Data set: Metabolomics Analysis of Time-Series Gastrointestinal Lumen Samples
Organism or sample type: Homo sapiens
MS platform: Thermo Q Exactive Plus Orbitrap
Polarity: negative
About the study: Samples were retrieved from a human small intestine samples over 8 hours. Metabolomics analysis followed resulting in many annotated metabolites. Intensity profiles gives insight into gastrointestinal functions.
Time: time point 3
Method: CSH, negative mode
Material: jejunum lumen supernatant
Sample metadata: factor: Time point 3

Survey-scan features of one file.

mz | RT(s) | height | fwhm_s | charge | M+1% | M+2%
439.2821 | 304 | 1.6e5 | 4 | - | - | -
734.5320 | 304 | 1.4e5 | 3 | - | - | -
218.9624 | 304 | 9.1e4 | 4 | - | - | -
215.0033 | 304 | 3.3e5 | 9 | - | - | -
370.2424 | 304 | 1.3e5 | 2 | - | - | -
287.9103 | 304 | 1.1e5 | 3 | - | - | -
215.0809 | 304 | 9.0e4 | 7 | - | - | -
482.3315 | 304 | 2.3e5 | 9 | - | - | -
508.3478 | 304 | 2.2e5 | 3 | - | - | -
332.2694 | 304 | 1.4e5 | 2 | - | - | -
292.9448 | 304 | 1.3e5 | 2 | - | - | -
445.3523 | 305 | 2.1e5 | 9 | - | - | -
334.1055 | 305 | 1.5e5 | 2 | - | - | -
236.9703 | 305 | 1.2e5 | 6 | - | - | -
156.9794 | 305 | 9.9e4 | 10 | - | - | -
140.9998 | 305 | 8.3e5 | 130 | - | - | -
816.5743 | 305 | 2.3e5 | 4 | - | - | -
213.1354 | 306 | 1.7e5 | 9 | - | - | -
171.1012 | 306 | 1.3e5 | 10 | - | - | -
492.3603 | 306 | 8.6e5 | 6 | - | - | -
570.4639 | 306 | 3.6e5 | 5 | - | - | -
1466.1115 | 306 | 2.3e5 | 2 | 1 | 73 | -
450.3131 | 306 | 2.3e5 | 4 | - | - | -
701.5578 | 306 | 2.3e5 | 3 | - | - | -
572.4609 | 306 | 1.6e5 | 3 | - | - | -
187.3828 | 307 | 5.4e5 | 4 | - | - | -
594.5084 | 307 | 4.1e5 | 3 | 1 | 22 | -
187.3881 | 307 | 2.7e5 | 3 | - | - | -
304.2078 | 307 | 2.7e5 | 5 | - | - | -
817.5191 | 307 | 2.7e5 | 4 | - | - | -
419.3183 | 307 | 2.7e5 | 7 | - | - | -
135.0342 | 307 | 2.7e5 | 9 | - | - | -
287.9933 | 307 | 1.7e5 | 5 | - | - | -
126.0908 | 307 | 9.1e4 | 6 | - | - | -
749.1389 | 307 | 8.6e4 | 2 | - | - | -
302.0874 | 307 | 7.5e4 | 6 | - | - | -
358.1500 | 307 | 7.5e5 | 6 | 1 | 23 | -
1500.0691 | 307 | 3.1e5 | 2 | - | - | -
580.4931 | 307 | 3.0e5 | 3 | - | - | -
187.6337 | 307 | 2.4e5 | 4 | - | - | -
230.0478 | 307 | 2.3e5 | 5 | - | - | -
316.1028 | 307 | 2.3e5 | 5 | - | - | -
256.0818 | 307 | 1.5e5 | 4 | - | - | -
187.6387 | 307 | 1.2e5 | 3 | - | - | -
121.0278 | 307 | 1.1e5 | 11 | - | - | -
817.5767 | 307 | 7.4e4 | 4 | - | - | -
269.0876 | 307 | 7.2e4 | 10 | - | - | -
449.3106 | 307 | 7.1e5 | 5 | - | - | -
433.3338 | 307 | 3.8e5 | 6 | 1 | 22 | -
857.5980 | 307 | 3.2e5 | 5 | 1 | 43 | -
298.1288 | 307 | 2.4e5 | 6 | - | - | -
293.1747 | 308 | 7.5e5 | 6 | 1 | 22 | -
913.5375 | 308 | 2.3e5 | 5 | - | - | -
843.5822 | 308 | 1.8e5 | 4 | 1 | 39 | -
508.3736 | 308 | 1.5e5 | 3 | - | - | -
383.1734 | 308 | 1.4e5 | 4 | - | - | -
577.4126 | 308 | 1.4e5 | 2 | - | - | -
423.4194 | 308 | 5.4e5 | 3 | 1 | 36 | -
344.1343 | 308 | 4.7e5 | 5 | - | - | -
393.3723 | 308 | 3.4e5 | 3 | 1 | 20 | -
493.3586 | 308 | 2.2e5 | 5 | - | - | -
137.0259 | 308 | 1.9e5 | 3 | - | - | -
391.2721 | 308 | 9.3e4 | 10 | - | - | -
391.3021 | 308 | 8.1e4 | 4 | - | - | -
212.9311 | 308 | 7.4e4 | 4 | - | - | -
139.0054 | 309 | 6.3e5 | 4 | - | - | -
463.3442 | 309 | 2.3e5 | 3 | - | - | -
269.2478 | 309 | 1.3e5 | 3 | - | - | -
297.1519 | 309 | 7.1e4 | 4 | - | - | -
212.0959 | 309 | 2.6e5 | 14 | - | - | -
173.9560 | 309 | 2.4e5 | 25 | - | - | -
394.2614 | 309 | 1.8e5 | 4 | - | - | -
469.2641 | 310 | 2.6e5 | 9 | - | - | -
220.0189 | 310 | 2.4e5 | 3 | - | - | -
439.2821 | 310 | 1.7e5 | 3 | - | - | -
409.2433 | 310 | 1.1e5 | 3 | - | - | -
481.3288 | 310 | 7.8e5 | 11 | 1 | 44 | -
212.0515 | 310 | 3.4e5 | 5 | - | - | -
155.9453 | 310 | 2.1e5 | 4 | - | - | -
311.1676 | 310 | 2.0e5 | 14 | - | - | -
508.3476 | 310 | 1.9e5 | 7 | - | - | -
213.0195 | 310 | 1.7e5 | 13 | - | - | -
370.2426 | 310 | 1.6e5 | 3 | - | - | -
148.1116 | 310 | 1.4e5 | 12 | - | - | -
484.3287 | 310 | 1.2e5 | 3 | - | - | -
208.9335 | 311 | 7.6e5 | 24 | - | - | -
212.0481 | 311 | 2.0e5 | 6 | - | - | -
116.9269 | 311 | 1.4e5 | 4 | - | - | -
445.2200 | 311 | 3.1e5 | 14 | - | - | -
232.9781 | 311 | 1.9e5 | 8 | - | - | -
483.3256 | 312 | 3.7e5 | 8 | - | - | -
414.8859 | 313 | 1.5e5 | 1 | - | - | -
300.9111 | 313 | 1.1e5 | 8 | - | - | -
196.0237 | 313 | 1.2e5 | 4 | - | - | -
215.0808 | 313 | 9.4e4 | 7 | - | - | -
218.9624 | 313 | 7.8e4 | 19 | - | - | -
139.0054 | 313 | 3.6e5 | 3 | - | - | -
215.0033 | 313 | 3.1e5 | 9 | - | - | -
116.0238 | 313 | 1.0e5 | 3 | - | - | -
286.9109 | 314 | 4.5e5 | 22 | - | - | -
116.9709 | 314 | 1.7e5 | 18 | - | - | -
175.9516 | 314 | 1.2e5 | 4 | - | - | -
233.9229 | 314 | 1.9e5 | 6 | - | - | -
297.9965 | 314 | 1.8e5 | 18 | - | - | -
288.9077 | 315 | 3.0e5 | 20 | - | - | -
135.0341 | 315 | 2.6e5 | 5 | - | - | -
176.9479 | 315 | 2.8e5 | 51 | - | - | -
137.0259 | 315 | 1.3e5 | 2 | - | - | -
370.8673 | 315 | 1.2e5 | 6 | - | - | -
146.9643 | 315 | 9.8e4 | 6 | - | - | -
212.1063 | 316 | 1.2e5 | 5 | - | - | -
314.9267 | 316 | 2.1e5 | 20 | - | - | -
596.4800 | 316 | 1.2e5 | 2 | - | - | -
199.1692 | 317 | 1.6e5 | 2 | - | - | -
269.2480 | 317 | 1.2e5 | 2 | - | - | -
213.0221 | 317 | 1.4e5 | 3 | - | - | -
210.9303 | 318 | 3.8e5 | 23 | - | - | -
212.0481 | 318 | 1.6e5 | 5 | - | - | -
201.0241 | 318 | 9.1e4 | 4 | - | - | -
344.9780 | 318 | 8.8e4 | 4 | - | - | -
211.2258 | 319 | 3.5e5 | 4 | - | - | -
213.1329 | 319 | 1.6e5 | 17 | - | - | -
387.0249 | 319 | 1.0e5 | 4 | - | - | -
215.0807 | 319 | 1.0e5 | 4 | - | - | -
212.0516 | 320 | 2.4e5 | 11 | - | - | -
292.8904 | 320 | 2.3e5 | 23 | - | - | -
209.9335 | 320 | 1.3e5 | 6 | - | - | -
558.4640 | 320 | 5.1e5 | 3 | 1 | 34 | 31
582.5086 | 320 | 1.6e5 | 3 | - | - | -
585.4827 | 320 | 1.4e5 | 2 | - | - | -
404.8956 | 321 | 1.3e5 | 3 | - | - | -
588.4750 | 321 | 1.0e5 | 3 | - | - | -
310.9011 | 321 | 1.9e5 | 20 | - | - | -
215.0809 | 321 | 9.0e4 | 3 | - | - | -
157.0854 | 322 | 1.0e5 | 11 | - | - | -
156.9418 | 323 | 2.0e5 | 21 | - | - | -
344.9293 | 323 | 1.7e5 | 4 | - | - | -
262.9263 | 323 | 9.4e4 | 4 | - | - | -
139.0055 | 324 | 4.3e5 | 4 | - | - | -
118.0281 | 324 | 1.8e5 | 3 | - | - | -
381.3725 | 324 | 1.8e5 | 5 | - | - | -
393.2937 | 324 | 1.6e5 | 2 | - | - | -
212.1060 | 324 | 1.2e5 | 6 | - | - | -
142.0394 | 324 | 9.6e4 | 3 | - | - | -
212.1339 | 324 | 8.7e5 | 2 | - | - | -
236.9703 | 324 | 1.1e5 | 6 | - | - | -
507.3740 | 325 | 1.7e5 | 10 | - | - | -
268.9002 | 325 | 1.0e5 | 10 | - | - | -
146.0232 | 325 | 1.0e5 | 19 | - | - | -
336.9087 | 325 | 9.3e4 | 10 | - | - | -
212.9269 | 325 | 4.4e5 | 2 | - | - | -
211.2257 | 325 | 3.7e5 | 2 | - | - | -
135.0342 | 325 | 2.6e5 | 11 | - | - | -
508.3479 | 325 | 1.8e5 | 6 | - | - | -
226.0897 | 325 | 1.1e5 | 4 | - | - | -
418.9114 | 325 | 1.1e5 | 2 | - | - | -
382.9139 | 325 | 1.4e5 | 6 | - | - | -
212.0482 | 326 | 2.2e5 | 5 | - | - | -
215.0669 | 327 | 7.9e4 | 4 | - | - | -
212.0515 | 328 | 2.8e5 | 4 | - | - | -
212.0994 | 328 | 2.3e5 | 8 | - | - | -
115.9191 | 328 | 1.0e5 | 4 | - | - | -
789.6114 | 328 | 2.8e5 | 4 | 1 | 34 | -
445.3526 | 328 | 1.8e5 | 6 | - | - | -
447.2169 | 328 | 1.5e5 | 2 | - | - | -
330.9989 | 328 | 1.3e5 | 5 | - | - | -
143.0197 | 328 | 1.1e5 | 2 | - | - | -
394.2618 | 328 | 1.4e5 | 2 | - | - | -
156.9795 | 328 | 1.3e5 | 5 | - | - | -
240.9446 | 328 | 1.0e5 | 14 | - | - | -
209.9333 | 328 | 1.0e5 | 1 | - | - | -
292.9449 | 329 | 1.1e5 | 2 | - | - | -
276.9417 | 329 | 9.9e4 | 3 | - | - | -
409.2433 | 329 | 9.7e4 | 20 | - | - | -
305.0221 | 329 | 2.0e5 | 3 | - | - | -
213.0191 | 329 | 1.7e5 | 15 | - | - | -
336.9630 | 329 | 1.3e5 | 10 | - | - | -
1173.7563 | 330 | 2.2e5 | 3 | 1 | 103 | -
211.2224 | 330 | 1.5e5 | 1 | - | - | -
156.9959 | 330 | 7.2e4 | 15 | - | - | -
212.0548 | 331 | 4.3e5 | 5 | - | - | -
119.0235 | 331 | 7.1e4 | 7 | - | - | -
792.5745 | 331 | 8.4e5 | 4 | 1 | 43 | -
381.3725 | 331 | 5.3e5 | 4 | 1 | 29 | -
536.3941 | 331 | 4.7e5 | 5 | 1 | 35 | -
142.0187 | 331 | 4.4e5 | 14 | - | - | -
393.2832 | 331 | 2.1e5 | 9 | - | - | -
284.2667 | 331 | 1.6e5 | 4 | - | - | -
778.5578 | 331 | 1.6e5 | 2 | - | - | -
344.1343 | 331 | 1.4e5 | 5 | - | - | -
127.3438 | 331 | 1.3e5 | 3 | - | - | -
129.8510 | 331 | 7.8e4 | 2 | - | - | -
947.8050 | 332 | 8.1e5 | 2 | 1 | 63 | 26
118.3494 | 332 | 7.8e5 | 3 | - | - | -
118.3521 | 332 | 3.8e5 | 3 | - | - | -
464.3288 | 332 | 2.9e5 | 9 | - | - | -
118.6002 | 332 | 2.6e5 | 3 | - | - | -
482.3311 | 332 | 2.6e5 | 2 | - | - | -
516.4042 | 332 | 2.5e5 | 3 | - | - | -
419.3184 | 332 | 2.5e5 | 5 | - | - | -
